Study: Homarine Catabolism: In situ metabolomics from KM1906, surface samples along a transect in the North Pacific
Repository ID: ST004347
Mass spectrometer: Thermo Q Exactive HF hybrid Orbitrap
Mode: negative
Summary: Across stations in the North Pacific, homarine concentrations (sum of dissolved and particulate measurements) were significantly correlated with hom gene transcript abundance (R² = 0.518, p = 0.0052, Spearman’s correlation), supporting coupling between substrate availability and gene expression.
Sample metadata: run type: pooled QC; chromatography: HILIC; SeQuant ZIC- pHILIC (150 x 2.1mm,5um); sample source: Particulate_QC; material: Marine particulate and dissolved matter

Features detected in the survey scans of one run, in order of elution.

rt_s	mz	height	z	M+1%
1296	144.056	1.7e5	-	-
1296	152.046	1.6e5	-	-
1296	198.078	1.5e5	-	-
1296	123.019	1.3e5	-	-
1296	228.089	1.3e5	-	-
1296	133.059	9.6e4	-	-
1296	110.024	8.9e4	-	-
1296	227.035	8.5e4	-	-
1296	161.082	7.9e4	-	-
1296	196.062	7.4e4	-	-
1296	149.035	7.1e4	-	-
1296	119.060	5.7e4	-	-
1296	135.035	5.6e4	-	-
1297	175.062	3.9e5	-	-
1297	160.051	2.1e5	-	-
1297	164.046	1.8e5	-	-
1297	116.024	1.7e5	-	-
1297	201.078	1.5e5	-	-
1297	216.089	1.4e5	-	-
1297	127.050	1.2e5	-	-
1297	160.062	9.7e4	-	-
1297	176.046	9.3e4	-	-
1297	183.067	7.0e4	-	-
1297	132.019	6.7e4	-	-
1299	192.911	7.9e4	-	-
1299	112.998	6.8e4	-	-
1300	237.124	7.6e4	-	-
1300	216.921	7.4e4	-	-
1300	254.907	7.0e4	-	-
1300	430.836	5.7e4	-	-
1300	372.866	5.5e4	-	-
1301	222.926	6.4e4	-	-
1303	112.984	8.1e4	-	-
1303	151.039	5.4e4	-	-
1305	274.881	6.6e4	-	-
1305	204.913	5.6e4	-	-
1306	88.003	6.5e4	-	-
1306	135.030	6.5e4	-	-
1306	114.935	5.7e4	-	-
1307	72.008	6.6e4	-	-
1307	112.039	6.6e4	-	-
1308	124.003	5.5e4	-	-
1309	397.865	6.5e4	-	-
1309	280.903	5.4e4	-	-
1310	69.008	1.3e5	-	-
1310	118.941	1.1e5	-	-
1310	193.072	9.6e4	-	-
1310	129.029	8.1e4	-	-
1310	135.055	7.9e4	-	-
1310	108.056	7.1e4	-	-
1310	174.066	6.9e4	-	-
1310	143.070	6.0e4	-	-
1310	206.163	5.7e4	-	-
1311	473.282	6.7e4	-	-
1311	100.003	6.7e4	-	-
1312	148.112	5.4e4	-	-
1312	211.911	1.1e5	-	-
1313	444.993	8.3e4	-	-
1314	61.017	3.0e5	-	-
1314	300.904	8.6e4	-	-
1314	192.911	6.4e4	-	-
1315	214.081	3.1e5	-	-
1315	227.037	9.5e4	-	-
1315	212.876	8.7e4	-	-
